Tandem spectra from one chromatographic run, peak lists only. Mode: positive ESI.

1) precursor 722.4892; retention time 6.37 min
productMz = [685.436, 665.465, 664.455, 663.452, 608.397, 607.393, 552.331, 551.332, 495.266, 439.201, 383.141, 233.173, 175.132, 117.089]
ab = [25, 9, 49, 100, 28, 39, 18, 42, 19, 11, 11, 9, 15, 17]

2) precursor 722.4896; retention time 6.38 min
productMz = [685.436, 665.458, 664.458, 663.454, 609.399, 608.395, 607.393, 552.335, 551.327, 496.268, 495.268, 439.205, 175.131, 117.088]
ab = [29, 9, 52, 100, 6, 20, 46, 13, 41, 7, 25, 7, 8, 12]

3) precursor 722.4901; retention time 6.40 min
productMz = [686.439, 685.435, 665.461, 664.456, 663.453, 608.392, 607.392, 552.331, 551.328, 496.271, 495.266, 439.205, 383.142, 117.087]
ab = [5, 24, 9, 47, 100, 17, 38, 13, 30, 6, 21, 8, 5, 6]

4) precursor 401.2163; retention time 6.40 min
productMz = [399.307, 389.704, 377.011, 360.189, 358.995, 357.997, 354.183, 353.677, 353.178, 352.677, 327.981, 317.132, 299.159, 163.074]
ab = [43, 19, 17, 14, 12, 26, 23, 61, 59, 100, 11, 12, 13, 29]

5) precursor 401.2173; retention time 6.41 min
productMz = [399.310, 399.270, 399.196, 399.088, 378.008, 354.179, 353.722, 353.674, 353.181, 352.681, 325.657, 299.159, 199.075, 163.074]
ab = [37, 8, 11, 9, 12, 17, 9, 29, 11, 100, 8, 8, 10, 12]

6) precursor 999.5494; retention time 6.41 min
productMz = [687.440, 686.441, 685.443, 465.352, 339.105, 338.106, 337.105, 291.216, 262.197, 233.174, 175.132, 137.103, 117.088, 115.074]
ab = [4, 9, 14, 2, 3, 20, 100, 5, 3, 11, 6, 4, 6, 4]

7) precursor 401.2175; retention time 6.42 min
productMz = [399.305, 390.213, 387.003, 378.003, 361.196, 360.189, 354.177, 353.679, 353.177, 352.681, 299.164, 199.070, 164.078, 163.072]
ab = [29, 23, 11, 15, 9, 12, 20, 33, 64, 100, 13, 10, 14, 15]

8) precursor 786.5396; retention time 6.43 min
productMz = [784.878, 784.501, 784.206, 783.876, 783.526, 664.446, 663.453, 607.390, 551.319, 365.198, 125.084, 125.069, 124.082, 123.081]
ab = [16, 15, 42, 13, 17, 31, 100, 20, 15, 16, 24, 22, 41, 14]

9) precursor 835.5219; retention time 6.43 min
productMz = [832.782, 806.566, 786.024, 685.396, 664.453, 554.371, 441.972, 409.264, 380.275, 313.170, 174.078, 173.077, 117.087, 108.080]
ab = [4, 4, 5, 5, 8, 4, 4, 4, 4, 7, 12, 100, 19, 6]

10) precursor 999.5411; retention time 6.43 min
productMz = [687.444, 686.433, 685.442, 349.258, 339.116, 338.109, 337.106, 291.218, 262.200, 233.175, 175.133, 159.137, 117.088, 108.082]
ab = [3, 4, 11, 2, 3, 19, 100, 4, 4, 4, 6, 3, 7, 5]

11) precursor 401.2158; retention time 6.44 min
productMz = [399.309, 391.209, 390.710, 387.008, 378.997, 378.010, 368.002, 360.190, 354.177, 353.682, 353.179, 352.677, 347.992, 299.162]
ab = [43, 12, 14, 10, 10, 27, 16, 10, 21, 33, 40, 100, 12, 15]

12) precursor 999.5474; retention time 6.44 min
productMz = [687.444, 686.438, 685.439, 338.107, 337.105, 291.217, 233.176, 175.132, 157.119, 117.088, 115.074, 101.092, 99.076, 87.037]
ab = [5, 7, 18, 17, 100, 6, 11, 6, 3, 5, 4, 4, 4, 3]

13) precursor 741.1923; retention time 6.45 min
productMz = [685.432, 505.106, 504.111, 503.111, 467.306, 429.097, 409.267, 359.031, 355.066, 300.062, 299.062, 239.094, 225.040, 117.087]
ab = [26, 39, 35, 56, 22, 44, 21, 52, 40, 46, 100, 22, 20, 30]

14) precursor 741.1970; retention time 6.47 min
productMz = [739.611, 504.106, 503.111, 467.310, 438.287, 359.028, 305.870, 299.063, 291.216, 286.857, 281.051, 247.830, 175.129, 117.087]
ab = [44, 48, 68, 81, 62, 49, 49, 100, 41, 39, 45, 43, 64, 77]

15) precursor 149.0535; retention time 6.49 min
productMz = [149.057, 133.958, 124.964, 123.959, 110.078, 109.095, 105.030]
ab = [100, 4, 8, 12, 5, 4, 4]

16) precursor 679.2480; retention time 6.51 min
productMz = [496.328, 467.310, 438.798, 409.268, 367.150, 366.140, 365.137, 338.109, 337.108, 186.121, 117.086, 108.080, 101.090, 81.026]
ab = [4, 10, 3, 4, 3, 31, 100, 10, 45, 6, 3, 3, 4, 3]

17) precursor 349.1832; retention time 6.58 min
productMz = [349.182, 347.166, 319.190, 306.089, 261.183, 257.907, 255.065, 237.996, 237.109, 198.968, 193.055, 181.098, 179.106, 134.965]
ab = [100, 15, 7, 7, 4, 5, 4, 5, 6, 5, 4, 4, 5, 4]

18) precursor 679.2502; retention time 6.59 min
productMz = [496.326, 367.138, 366.139, 366.096, 365.135, 338.107, 337.103, 267.177, 247.832, 243.085, 233.176, 157.121, 117.088]
ab = [2, 3, 27, 2, 100, 7, 45, 4, 3, 2, 3, 3, 5]

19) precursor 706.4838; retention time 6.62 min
productMz = [706.489, 704.631, 690.707, 391.284, 366.196, 366.143, 365.135, 357.195, 337.104, 308.288, 262.130, 142.172, 117.087, 98.971]
ab = [17, 4, 6, 5, 4, 34, 100, 4, 6, 4, 4, 6, 11, 4]

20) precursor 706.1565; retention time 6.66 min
productMz = [706.147, 662.999, 661.503, 447.316, 367.140, 366.138, 365.137, 306.206, 265.046, 197.114, 193.144, 175.118, 117.085, 108.080]
ab = [20, 3, 3, 3, 4, 8, 100, 4, 3, 3, 3, 4, 4, 5]

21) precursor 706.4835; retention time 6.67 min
productMz = [706.484, 704.154, 563.379, 370.754, 366.139, 365.137, 283.287, 224.168, 214.784, 175.128, 137.107, 130.057, 117.086, 108.080]
ab = [37, 4, 4, 4, 23, 100, 3, 4, 4, 6, 3, 4, 7, 5]

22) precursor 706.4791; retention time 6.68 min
productMz = [706.478, 677.758, 525.349, 406.161, 380.242, 367.139, 366.138, 365.135, 247.832, 217.104, 186.121, 175.129, 99.073, 87.038]
ab = [35, 7, 6, 4, 6, 9, 15, 100, 4, 5, 4, 5, 5, 6]

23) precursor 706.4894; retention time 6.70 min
productMz = [706.483, 704.827, 703.482, 703.360, 699.511, 496.833, 366.142, 365.136, 337.103, 166.124, 117.090, 108.084, 99.077, 87.038]
ab = [51, 4, 4, 4, 5, 4, 15, 100, 5, 4, 6, 8, 4, 5]

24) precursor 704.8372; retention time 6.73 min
productMz = [701.575, 678.181, 451.372, 435.824, 409.759, 366.145, 365.137, 331.213, 228.810, 215.139, 205.154, 203.091, 157.121, 108.083]
ab = [7, 9, 6, 7, 6, 28, 100, 8, 6, 6, 7, 6, 8, 13]

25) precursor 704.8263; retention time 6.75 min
productMz = [692.127, 447.268, 394.229, 372.263, 366.136, 365.135, 284.273, 233.172, 223.066, 175.131, 157.117, 145.109, 117.084, 101.100]
ab = [4, 4, 4, 5, 17, 100, 4, 5, 6, 13, 5, 5, 6, 5]

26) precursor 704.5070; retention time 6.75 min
productMz = [563.387, 402.939, 380.738, 366.136, 365.135, 321.196, 306.204, 287.193, 283.269, 229.151, 175.131, 137.103, 117.085, 108.083]
ab = [9, 9, 9, 21, 100, 10, 9, 8, 15, 10, 15, 9, 12, 13]

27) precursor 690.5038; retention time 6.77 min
productMz = [679.452, 505.332, 233.174, 195.810, 195.149, 186.123, 177.118, 175.129, 166.126, 137.103, 117.088, 108.084, 101.094, 99.077]
ab = [26, 22, 40, 23, 41, 21, 24, 21, 42, 67, 100, 48, 21, 28]

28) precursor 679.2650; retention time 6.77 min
productMz = [366.140, 365.136, 338.108, 337.104, 233.177, 117.086, 108.085]
ab = [30, 100, 13, 41, 3, 3, 3]

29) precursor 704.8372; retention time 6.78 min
productMz = [679.454, 366.138, 365.137, 351.738, 337.109, 305.876, 283.261, 233.172, 175.133, 174.072, 137.107, 117.087, 108.083, 99.073]
ab = [9, 35, 100, 10, 10, 10, 23, 13, 14, 10, 23, 37, 24, 17]

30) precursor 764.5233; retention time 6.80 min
productMz = [764.525, 762.857, 697.909, 683.593, 589.430, 513.242, 425.249, 421.234, 380.239, 261.134, 213.011, 193.771, 117.089, 87.043]
ab = [100, 24, 13, 13, 17, 13, 13, 16, 13, 13, 17, 15, 23, 13]

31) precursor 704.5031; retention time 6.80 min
productMz = [702.575, 622.053, 438.284, 366.135, 365.137, 337.913, 305.858, 291.221, 283.266, 249.065, 175.131, 123.080, 108.083, 87.040]
ab = [6, 4, 5, 7, 100, 6, 5, 7, 8, 7, 7, 4, 5, 6]

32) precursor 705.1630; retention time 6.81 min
productMz = [603.431, 371.231, 366.186, 366.135, 365.134, 331.236, 283.257, 267.184, 249.048, 173.079, 118.088, 117.087, 115.073, 108.079]
ab = [7, 7, 8, 29, 100, 7, 7, 8, 7, 7, 10, 19, 10, 10]

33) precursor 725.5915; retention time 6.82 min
productMz = [725.591, 686.441, 685.437, 665.460, 664.456, 663.450, 607.391, 551.330, 495.271, 495.207, 409.386, 365.125, 175.126, 117.087]
ab = [100, 24, 26, 14, 34, 87, 53, 54, 15, 13, 17, 14, 13, 13]

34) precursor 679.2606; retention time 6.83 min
productMz = [367.153, 366.142, 365.136, 363.177, 338.108, 337.105, 175.129, 117.088, 115.074, 108.082, 87.038]
ab = [3, 23, 100, 2, 14, 48, 3, 5, 4, 3, 2]

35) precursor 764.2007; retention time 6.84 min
productMz = [764.190, 757.533, 706.806, 496.834, 447.291, 425.316, 422.234, 421.232, 389.254, 233.179, 206.997, 166.124, 164.982, 157.121]
ab = [100, 14, 19, 9, 11, 10, 12, 14, 9, 23, 10, 15, 9, 10]

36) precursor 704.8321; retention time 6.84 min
productMz = [616.485, 505.331, 479.991, 366.135, 365.135, 267.172, 253.145, 251.811, 244.165, 233.172, 175.132, 137.104, 117.087, 108.082]
ab = [5, 7, 4, 8, 100, 4, 4, 5, 4, 4, 7, 13, 9, 4]

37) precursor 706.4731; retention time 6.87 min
productMz = [706.478, 621.422, 583.898, 496.334, 366.142, 365.138, 363.945, 291.148, 234.169, 233.174, 175.131, 117.091, 108.081, 101.093]
ab = [100, 8, 8, 13, 26, 99, 7, 9, 8, 17, 10, 23, 14, 8]

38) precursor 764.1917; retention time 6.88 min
productMz = [764.194, 762.516, 737.487, 706.464, 610.037, 496.326, 447.293, 409.265, 261.137, 233.168, 175.130, 137.103, 117.089, 87.039]
ab = [100, 13, 13, 16, 13, 19, 11, 15, 12, 17, 20, 16, 43, 13]

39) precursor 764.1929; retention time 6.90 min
productMz = [764.192, 762.534, 751.461, 531.335, 525.352, 496.341, 365.132, 291.221, 283.261, 193.954, 175.128, 166.131, 124.083, 117.087]
ab = [100, 9, 9, 8, 7, 8, 9, 17, 9, 7, 8, 9, 7, 7]

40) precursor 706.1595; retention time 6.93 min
productMz = [706.150, 704.513, 505.331, 444.253, 407.312, 380.246, 366.145, 365.136, 360.253, 244.163, 233.174, 193.769, 137.105, 117.092]
ab = [76, 5, 4, 4, 5, 5, 9, 100, 4, 4, 8, 5, 7, 5]

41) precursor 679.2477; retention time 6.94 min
productMz = [677.468, 367.138, 366.136, 365.136, 338.107, 337.104, 336.987, 175.132, 137.104, 117.089, 108.083]
ab = [2, 7, 16, 100, 13, 50, 3, 5, 3, 6, 4]

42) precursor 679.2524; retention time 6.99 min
productMz = [677.558, 677.470, 569.325, 367.137, 366.138, 365.135, 339.109, 338.107, 337.104, 175.136]
ab = [3, 2, 3, 3, 30, 100, 2, 10, 49, 3]

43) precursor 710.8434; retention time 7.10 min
productMz = [708.631, 708.580, 707.586, 707.494, 366.140, 365.136, 337.100, 253.845, 233.172, 195.149, 166.126, 137.103, 117.089, 108.081]
ab = [7, 12, 39, 7, 45, 100, 7, 13, 10, 7, 9, 10, 11, 15]

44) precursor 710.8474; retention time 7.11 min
productMz = [708.582, 707.590, 707.481, 367.134, 366.136, 365.138, 317.227, 215.139, 214.136, 175.136, 166.125, 137.105, 117.091, 99.076]
ab = [18, 22, 8, 8, 23, 100, 6, 7, 12, 7, 20, 14, 7, 7]

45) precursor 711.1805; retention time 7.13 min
productMz = [709.592, 708.609, 708.154, 707.580, 553.388, 442.261, 367.144, 366.136, 365.137, 233.175, 224.183, 166.126, 137.104, 117.088]
ab = [14, 31, 16, 29, 12, 13, 28, 67, 100, 27, 13, 27, 24, 24]

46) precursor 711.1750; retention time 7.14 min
productMz = [709.596, 708.579, 707.574, 505.352, 389.254, 366.139, 365.137, 233.172, 186.125, 166.126, 157.119, 117.086, 101.091, 99.079]
ab = [13, 13, 24, 10, 12, 44, 100, 9, 18, 17, 14, 23, 11, 11]

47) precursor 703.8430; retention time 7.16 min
productMz = [466.342, 413.282, 407.297, 366.134, 365.133, 296.680, 291.728, 251.195, 233.102, 176.157, 137.105, 117.089, 108.080, 99.075]
ab = [7, 7, 10, 18, 100, 7, 5, 8, 5, 6, 16, 11, 26, 11]

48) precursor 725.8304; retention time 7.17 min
productMz = [725.824, 686.439, 685.446, 665.466, 664.456, 663.460, 608.400, 607.390, 555.334, 551.330, 495.268, 407.308, 137.104, 117.088]
ab = [100, 16, 33, 29, 39, 68, 28, 22, 15, 48, 18, 15, 19, 31]

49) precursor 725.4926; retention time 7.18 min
productMz = [725.497, 686.439, 664.449, 663.455, 607.384, 552.331, 551.333, 495.264, 438.786, 175.134, 173.116, 117.088, 115.072, 108.082]
ab = [78, 26, 36, 100, 37, 17, 39, 26, 16, 19, 16, 30, 16, 26]

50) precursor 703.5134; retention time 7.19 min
productMz = [458.161, 407.305, 366.143, 365.135, 303.155, 291.225, 233.174, 175.133, 159.116, 157.113, 137.103, 117.087, 115.072, 108.083]
ab = [10, 10, 18, 100, 12, 12, 17, 48, 12, 9, 31, 65, 18, 34]

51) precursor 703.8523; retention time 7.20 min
productMz = [648.052, 531.249, 409.013, 366.137, 365.136, 349.247, 233.172, 175.133, 157.120, 117.086, 115.073, 108.082, 101.091, 87.038]
ab = [8, 10, 11, 18, 100, 9, 31, 40, 10, 42, 12, 32, 14, 18]

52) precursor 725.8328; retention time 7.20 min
productMz = [725.829, 723.835, 686.441, 665.463, 664.455, 663.454, 607.392, 496.266, 495.267, 233.175, 203.091, 175.131, 157.112, 117.093]
ab = [100, 20, 17, 25, 37, 47, 20, 19, 21, 18, 14, 38, 15, 14]

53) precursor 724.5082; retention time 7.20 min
productMz = [721.450, 685.443, 679.464, 663.453, 607.384, 552.337, 551.323, 496.835, 495.269, 468.828, 439.199, 339.296, 233.185, 150.100]
ab = [19, 16, 22, 100, 45, 22, 61, 16, 20, 17, 23, 16, 26, 17]

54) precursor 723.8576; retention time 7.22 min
productMz = [721.602, 685.434, 664.461, 663.450, 608.394, 607.395, 551.333, 495.273, 271.166, 233.179, 213.127, 193.775, 175.129, 174.070]
ab = [26, 32, 76, 100, 32, 70, 28, 40, 26, 25, 28, 29, 32, 30]

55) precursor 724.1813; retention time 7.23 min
productMz = [721.480, 664.460, 663.456, 608.430, 607.396, 561.357, 551.327, 505.327, 443.249, 440.211, 409.261, 157.120, 117.081, 87.039]
ab = [20, 61, 100, 18, 53, 15, 16, 21, 18, 19, 21, 15, 16, 17]

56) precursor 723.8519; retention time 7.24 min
productMz = [721.412, 664.469, 663.463, 608.391, 607.388, 495.343, 495.286, 473.292, 329.194, 328.177, 311.049, 212.095, 166.118, 117.088]
ab = [29, 31, 100, 32, 45, 20, 24, 22, 24, 24, 21, 18, 21, 57]

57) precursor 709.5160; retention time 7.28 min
productMz = [366.145, 365.136, 279.195, 253.847, 233.172, 215.145, 196.137, 195.802, 195.148, 175.132, 166.124, 117.086, 108.083, 99.079]
ab = [25, 100, 11, 12, 10, 9, 11, 9, 17, 10, 18, 19, 21, 10]

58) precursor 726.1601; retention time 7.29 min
productMz = [726.162, 686.442, 665.446, 664.448, 663.455, 552.336, 551.323, 496.331, 496.276, 495.273, 380.240, 331.232, 175.130, 117.088]
ab = [100, 19, 22, 36, 55, 19, 16, 32, 15, 19, 25, 18, 29, 18]

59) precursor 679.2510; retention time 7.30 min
productMz = [675.991, 663.433, 657.474, 526.340, 377.030, 367.143, 366.138, 365.137, 339.112, 338.108, 337.987, 337.105]
ab = [2, 2, 2, 2, 2, 3, 32, 100, 4, 15, 2, 62]

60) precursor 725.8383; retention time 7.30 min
productMz = [685.434, 664.447, 663.453, 621.423, 607.402, 552.333, 551.326, 283.265, 267.177, 175.131, 157.120, 117.097, 108.083, 99.079]
ab = [34, 88, 100, 53, 64, 41, 65, 36, 34, 86, 44, 37, 64, 37]

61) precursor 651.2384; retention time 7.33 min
productMz = [339.110, 338.109, 337.106]
ab = [4, 20, 100]

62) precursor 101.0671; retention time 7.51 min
productMz = [101.066, 85.492]
ab = [100, 3]

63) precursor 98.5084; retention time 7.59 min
productMz = [96.004, 94.938, 87.000, 86.001, 85.016, 77.993]
ab = [41, 4, 100, 5, 5, 10]

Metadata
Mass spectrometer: maXis
Run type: blank
Dataset: DrugMetabolism
Keywords: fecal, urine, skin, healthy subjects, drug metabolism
